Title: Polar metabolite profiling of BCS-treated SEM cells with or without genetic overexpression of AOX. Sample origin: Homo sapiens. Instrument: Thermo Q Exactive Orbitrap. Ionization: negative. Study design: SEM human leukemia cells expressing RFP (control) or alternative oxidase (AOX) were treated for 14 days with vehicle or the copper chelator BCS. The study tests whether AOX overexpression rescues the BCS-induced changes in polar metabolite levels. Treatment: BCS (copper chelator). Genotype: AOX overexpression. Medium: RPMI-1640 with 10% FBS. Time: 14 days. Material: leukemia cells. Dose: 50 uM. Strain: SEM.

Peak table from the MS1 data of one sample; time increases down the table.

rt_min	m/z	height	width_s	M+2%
8.49	127.076	7.5e4	8	-
8.49	142.014	6.9e4	6	-
8.52	664.119	2.1e5	9	5
8.52	323.062	1.7e5	20	-
8.52	141.980	1.4e5	15	-
8.52	231.051	9.0e4	11	-
8.52	270.011	6.7e4	8	-
8.52	291.160	6.6e4	11	-
8.54	122.991	1.3e6	6	-
8.54	181.992	1.2e6	6	-
8.54	167.004	1.1e6	29	-
8.54	321.985	1.1e6	5	-
8.54	275.979	1.1e6	5	-
8.54	155.000	1.0e6	9	-
8.54	155.992	1.0e6	6	-
8.54	110.991	9.9e5	6	-
8.54	276.987	9.6e5	3	-
8.54	123.999	8.6e5	29	-
8.54	261.980	6.4e5	3	-
8.54	362.992	5.8e5	3	-
8.54	275.013	5.5e5	3	-
8.54	394.759	5.4e5	3	-
8.54	586.993	5.0e5	3	-
8.54	625.951	4.9e5	3	-
8.54	416.947	4.8e5	3	-
8.54	277.995	4.6e5	5	-
8.54	584.976	4.2e5	3	-
8.54	321.000	4.1e5	3	-
8.54	200.019	3.7e5	6	-
8.54	138.002	3.6e5	6	-
8.54	352.971	3.4e5	6	-
8.54	87.045	3.3e5	33	-
8.54	165.019	3.2e5	39	-
8.54	228.011	3.1e5	3	-
8.54	427.053	3.0e5	17	-
8.54	106.996	2.7e5	32	-
8.54	193.008	2.7e5	6	-
8.54	165.996	2.3e5	6	-
8.54	426.070	2.0e5	15	-
8.54	150.002	1.9e5	14	-
8.54	426.937	1.7e5	6	-
8.54	172.025	1.7e5	15	-
8.54	168.984	1.6e5	6	-
8.54	143.071	1.6e5	30	-
8.54	96.977	1.5e5	35	-
8.54	108.003	1.5e5	27	-
8.54	333.019	1.5e5	3	-
8.54	171.066	1.4e5	35	-
8.54	200.986	1.4e5	20	-
8.54	151.994	1.4e5	30	-
8.54	205.160	1.4e5	32	-
8.54	297.883	1.2e5	13	-
8.54	167.988	1.2e5	9	-
8.54	592.940	1.2e5	3	-
8.54	149.009	1.1e5	12	-
8.54	114.056	1.1e5	29	-
8.54	423.059	1.0e5	23	-
8.54	84.009	9.9e4	33	-
8.54	144.030	9.7e4	35	-
8.54	146.046	9.6e4	6	-
8.54	135.971	9.4e4	24	-
8.54	162.041	9.2e4	29	-
8.54	425.004	9.1e4	5	-
8.57	506.980	1.3e5	11	-
8.57	185.082	1.1e5	30	-
8.57	546.957	1.1e5	12	-
8.57	281.248	1.1e5	35	-
8.57	280.972	6.9e4	11	-
8.59	562.954	1.9e5	12	-
8.59	295.885	7.3e4	20	-
8.59	151.004	3.0e5	9	-
8.59	166.054	2.8e5	33	-
8.59	137.024	8.9e4	21	-
8.59	148.994	7.6e4	20	-
8.59	290.088	6.5e4	11	-
8.62	169.015	4.6e5	21	-
8.62	174.012	1.7e5	21	-
8.62	201.052	1.3e5	11	-
8.62	123.009	1.3e5	32	-
8.62	233.067	1.0e5	15	-
8.62	187.097	9.6e4	20	-
8.62	161.036	9.2e4	20	-
8.65	125.024	1.3e5	18	-
8.65	197.995	1.1e5	8	-
8.65	118.014	1.1e5	20	-
8.65	166.999	1.1e5	14	-
8.65	74.025	1.0e5	15	-
8.65	127.076	1.0e5	20	-
8.65	405.028	1.0e5	26	-
8.65	402.061	9.9e4	29	-
8.65	177.040	9.3e4	18	-
8.65	153.019	7.0e4	6	-
8.65	327.057	6.7e4	14	-
8.65	199.097	6.4e4	20	-
8.67	118.051	8.4e5	11	-
8.67	123.061	4.5e5	12	-
8.67	308.099	2.6e5	14	-
8.67	143.035	1.6e5	20	-
8.67	157.087	1.5e5	21	-
8.67	254.015	1.2e5	20	-
8.67	561.970	9.9e4	12	-
8.67	221.030	8.8e4	11	-
8.67	361.039	7.4e4	15	-
8.67	343.028	7.1e4	23	-
8.67	250.144	6.5e4	36	-
8.67	441.049	6.2e4	15	-
8.70	71.014	3.9e5	9	-
8.70	337.058	2.6e5	15	-
8.70	101.061	2.4e5	21	-
8.70	269.014	1.4e5	12	-
8.70	387.078	1.3e5	7	-
8.70	215.056	1.3e5	20	-
8.70	311.062	1.1e5	10	-
8.70	423.039	9.4e4	25	-
8.70	179.056	8.8e4	20	-
8.70	235.170	8.1e4	35	-
8.70	219.014	7.8e4	8	-
8.70	155.035	7.4e4	14	-
8.70	348.076	6.1e4	11	-
8.72	281.470	1.0e5	14	-
8.72	563.949	8.1e5	15	14
8.72	171.139	3.4e5	35	-
8.72	395.064	3.1e5	15	22
8.72	171.103	2.3e5	35	-
8.72	368.088	2.2e5	8	-
8.72	165.046	1.8e5	11	-
8.72	211.001	1.7e5	11	-
8.72	371.019	1.7e5	17	-
8.72	227.202	1.6e5	36	-
8.72	317.049	9.7e4	11	-
8.72	379.049	7.7e4	12	-
8.72	394.067	7.7e4	12	-
8.72	261.149	6.1e4	35	-
8.74	369.085	8.6e5	9	-
8.74	320.965	1.3e5	14	-
8.74	336.062	7.3e4	11	-
8.75	383.064	1.4e6	12	-
8.75	338.078	1.3e6	9	-
8.75	357.068	6.8e5	12	-
8.75	366.057	3.5e5	13	-
8.75	380.065	3.1e5	14	-
8.75	364.069	2.6e5	14	-
8.75	309.063	2.1e5	12	-
8.75	223.028	1.5e5	35	-
8.75	413.076	1.4e5	11	-
8.75	158.127	1.1e5	21	-
8.75	185.155	1.0e5	20	-
8.75	348.029	8.6e4	23	-
8.75	187.022	8.2e4	10	-
8.75	375.078	8.0e4	10	-
8.75	353.070	7.4e4	8	-
8.75	111.020	6.6e4	20	-
8.75	363.073	6.6e4	15	-
8.75	387.018	6.5e4	6	-
8.75	346.992	6.5e4	14	-
8.75	322.980	6.1e4	16	-
8.77	212.002	6.5e5	12	-
8.77	154.062	5.5e5	15	-
8.77	382.080	4.4e5	12	-
8.77	203.020	2.7e5	10	-
8.77	95.980	1.8e5	33	-
8.77	121.012	1.3e5	9	-
8.77	201.981	1.0e5	21	-
8.77	161.045	9.5e4	33	-
8.77	277.974	9.1e4	8	-
8.77	177.092	7.6e4	14	-
8.77	422.039	6.9e4	9	-
8.79	255.992	1.3e6	9	-
8.79	430.008	4.4e5	8	-
8.79	512.991	1.1e5	6	-
8.79	402.014	9.1e4	8	-
8.79	446.003	6.9e4	9	-
8.80	163.073	1.1e6	13	-
8.80	112.988	1.1e6	4	-
8.80	448.019	4.5e5	9	3
8.80	138.015	4.4e5	10	-
8.80	170.008	2.8e5	15	-
8.80	137.007	1.5e5	12	-
8.80	358.071	1.2e5	10	-
8.80	135.032	8.9e4	12	-
8.80	158.993	8.2e4	17	-
8.80	353.090	7.5e4	13	-
8.80	165.097	7.1e4	9	-
8.82	364.056	8.2e5	13	-
8.82	401.057	7.3e5	27	-
8.82	115.076	5.7e5	36	-
8.82	347.026	4.4e5	25	-
8.82	382.067	4.0e5	13	-
8.82	148.033	3.6e5	35	-
8.82	381.031	3.3e5	38	-
8.82	419.068	1.9e5	28	-
8.82	145.050	1.6e5	54	-
8.82	239.059	1.5e5	35	-
8.82	256.995	1.4e5	7	-
8.82	381.084	1.3e5	14	-
8.82	399.042	9.2e4	12	-
8.82	135.945	8.2e4	20	-
8.82	380.047	8.1e4	7	-
8.82	397.081	7.5e4	15	-
8.82	188.020	7.3e4	6	-
8.82	303.035	7.1e4	13	-
8.82	545.080	6.1e4	9	-
8.84	435.078	2.0e5	10	-
8.85	89.024	1.4e6	24	-
8.85	76.970	3.2e5	38	-
8.85	115.040	2.3e5	36	-
8.85	321.046	1.7e5	28	-
8.85	448.122	1.0e5	7	-
8.85	409.062	9.9e4	12	-
8.85	116.035	9.1e4	20	-
8.85	146.025	8.8e4	20	-
8.85	118.041	6.9e4	20	-
8.85	183.102	6.1e4	6	-
8.87	171.006	9.1e5	7	-
8.87	80.965	6.7e5	36	-
8.87	199.170	3.7e5	33	-
8.87	245.030	3.0e5	12	-
8.87	92.047	2.4e5	9	-
8.87	88.988	1.9e5	30	-
8.87	265.056	1.7e5	13	-
8.87	197.022	1.7e5	7	-
8.87	137.036	1.2e5	21	-
8.87	169.087	1.0e5	21	-
8.87	205.035	9.7e4	6	-
8.87	458.902	9.4e4	24	-
8.87	292.072	9.0e4	7	-
8.87	173.082	8.3e4	21	-
8.87	213.186	7.3e4	20	-
8.90	119.035	1.4e6	10	-
8.90	349.058	1.3e6	4	-
8.90	439.148	8.2e5	7	-
8.90	88.040	7.8e5	9	-
8.90	318.096	5.3e5	7	-
8.90	383.986	4.0e5	12	-
8.90	348.062	3.0e5	4	-
8.90	341.073	2.7e5	6	-
8.90	110.025	2.4e5	35	-
8.90	256.095	1.9e5	9	-
8.90	425.086	1.5e5	12	-
8.90	130.998	1.3e5	16	-
8.90	112.012	1.2e5	21	-
8.90	242.080	1.1e5	7	-
8.90	319.048	9.4e4	4	-
8.90	229.986	8.6e4	3	-
8.90	242.176	8.3e4	15	-
8.90	327.033	8.2e4	6	-
8.90	350.976	7.0e4	4	-
8.90	405.048	6.4e4	10	-
8.90	303.465	6.2e4	4	-
8.91	241.217	1.0e5	24	-
8.91	365.994	6.8e4	7	-
8.91	338.016	6.6e4	6	-
8.92	392.051	5.3e5	6	-
8.92	390.048	4.0e5	7	-
8.92	278.998	2.2e5	4	-
8.92	432.024	2.2e5	6	-
8.92	339.057	1.7e5	7	-
8.92	321.014	1.5e5	4	-
8.92	389.033	1.4e5	6	-
8.92	356.030	1.1e5	7	-
8.92	361.022	1.1e5	4	-
8.92	506.095	1.0e5	6	-
8.92	258.985	8.8e4	6	-
8.92	347.043	8.5e4	4	-
8.92	274.000	8.3e4	9	-
8.92	297.153	7.6e4	7	-
8.92	298.047	6.6e4	36	-
8.92	665.121	6.5e4	12	-
8.94	365.036	1.1e6	8	-
8.94	390.036	4.0e5	12	-
8.94	572.002	6.7e4	7	-
8.94	117.019	1.4e6	87	-
8.94	381.981	1.3e6	12	-
8.94	192.023	1.2e6	21	-
8.94	456.086	5.2e5	15	-
8.94	201.021	5.0e5	6	-
8.94	220.179	4.6e5	24	-
8.94	357.027	4.2e5	10	-
8.94	615.183	3.5e5	4	-
8.94	233.154	2.6e5	27	-
8.94	277.943	2.3e5	4	-
8.94	290.990	1.7e5	10	-
8.94	264.160	1.5e5	12	-
8.94	426.937	1.4e5	6	-
8.94	389.053	1.4e5	6	-
8.94	409.008	1.3e5	6	-
8.94	560.018	1.3e5	4	-
8.96	432.127	9.2e5	8	-
8.96	664.119	1.8e5	11	-
8.96	381.110	1.5e5	9	-
8.96	557.143	8.0e4	7	-
8.96	609.166	7.2e4	9	-
8.97	257.981	1.5e6	6	-
8.97	353.992	1.2e6	11	-
8.97	364.991	9.8e5	6	-
8.97	607.938	3.6e5	6	7
8.97	259.985	3.4e5	4	-
8.97	233.030	3.2e5	4	-
8.97	349.041	2.8e5	7	-
8.97	302.035	2.7e5	10	-
8.97	284.267	2.6e5	27	-
8.97	369.003	2.5e5	4	-
8.97	543.060	2.3e5	20	-
8.97	551.070	2.1e5	6	-
8.99	358.996	1.1e5	18	-
8.99	343.042	1.1e5	15	-
8.99	359.089	1.0e5	35	-
8.99	263.002	6.9e4	10	-
8.99	515.231	6.2e4	24	-
8.99	570.998	6.4e5	6	-
8.99	608.160	5.9e5	6	-
8.99	392.064	5.5e5	9	-
8.99	249.022	4.4e5	9	-
8.99	541.022	3.3e5	3	-
9.01	499.050	1.3e5	9	-
9.01	362.051	7.6e4	15	-
9.01	521.036	7.1e4	10	-
9.02	229.976	1.3e6	19	-
9.02	271.003	5.6e5	10	-
9.02	454.155	4.3e5	4	-
9.02	350.881	3.2e5	6	-
9.04	301.042	7.3e5	9	-
9.04	489.068	1.1e5	15	-
9.04	323.024	7.0e4	18	-
9.04	389.013	8.2e5	31	-
9.04	126.003	7.4e5	7	-
9.04	350.049	5.3e5	9	-
9.09	72.993	8.0e5	10	-
9.11	533.059	3.4e5	15	-
9.11	351.102	3.1e5	26	-
9.11	351.093	2.6e5	26	-
9.11	351.115	1.1e5	28	-
9.11	409.043	9.7e4	6	-
9.11	532.062	7.7e4	13	-
9.12	157.014	1.0e6	6	-
9.12	361.047	1.0e6	21	-
9.12	73.029	9.0e5	6	-
9.12	535.074	4.7e5	32	-
9.14	351.012	2.7e5	28	-
9.14	351.022	2.0e5	26	-
9.14	182.009	1.3e6	19	-
9.14	152.989	9.5e5	114	-
9.14	322.021	9.1e5	16	-
9.14	234.992	7.0e5	7	-
9.14	397.964	4.2e5	4	-
9.16	386.113	7.7e4	28	-
9.16	359.007	6.7e4	12	-
9.17	253.002	1.3e6	14	-
9.17	392.064	4.4e5	4	-
9.17	346.057	3.6e5	6	-
9.18	393.013	6.8e5	29	-
9.18	419.009	8.6e4	37	-
9.19	83.014	1.4e6	26	-
9.19	354.064	3.8e5	13	-
9.21	175.315	1.2e6	26	-
9.21	522.087	5.3e5	7	-
9.21	409.009	3.5e5	4	-
9.21	541.021	3.4e5	3	-
9.23	377.005	7.9e4	15	-
9.24	211.002	5.7e5	12	-
9.24	277.943	3.4e5	4	-
9.26	131.035	1.4e6	28	-
9.26	128.007	7.5e5	7	-
9.26	256.236	3.5e5	4	-
9.28	364.991	7.8e5	9	9
9.28	570.998	6.2e5	9	-
9.28	259.986	1.7e5	6	-
9.28	539.025	1.7e5	6	-
9.28	307.989	1.6e5	9	-
9.28	260.992	9.9e4	6	-
9.28	395.018	9.7e4	21	-
9.28	274.000	6.7e4	6	-
9.29	88.012	4.7e5	12	-
9.31	540.053	3.7e5	6	-
9.31	376.005	3.0e5	29	-
9.31	662.103	3.0e5	10	-
9.33	452.981	6.6e4	28	-
9.34	334.075	9.2e5	4	-
9.36	565.036	3.3e5	22	-
9.36	563.987	7.7e4	12	-
9.36	359.007	7.5e4	9	-
9.36	557.058	7.1e4	19	-
9.36	170.009	7.6e5	12	-
9.36	549.057	7.5e5	18	-
9.36	80.965	7.1e5	321	-
9.36	272.089	5.7e5	36	-
9.36	437.020	5.5e5	15	-
9.36	227.201	3.2e5	4	-
9.36	534.956	2.6e5	4	-
9.36	333.068	2.5e5	36	-
9.36	501.216	2.4e5	6	-
9.39	131.046	9.1e5	9	-
9.39	339.959	5.5e5	9	-
9.39	571.053	5.3e5	12	-
9.39	128.007	3.6e5	7	-
9.39	381.025	2.1e5	4	-
9.41	529.085	1.2e5	19	-
9.41	174.998	7.4e5	6	-
9.41	277.056	5.5e5	29	-
9.41	308.981	1.7e5	4	-
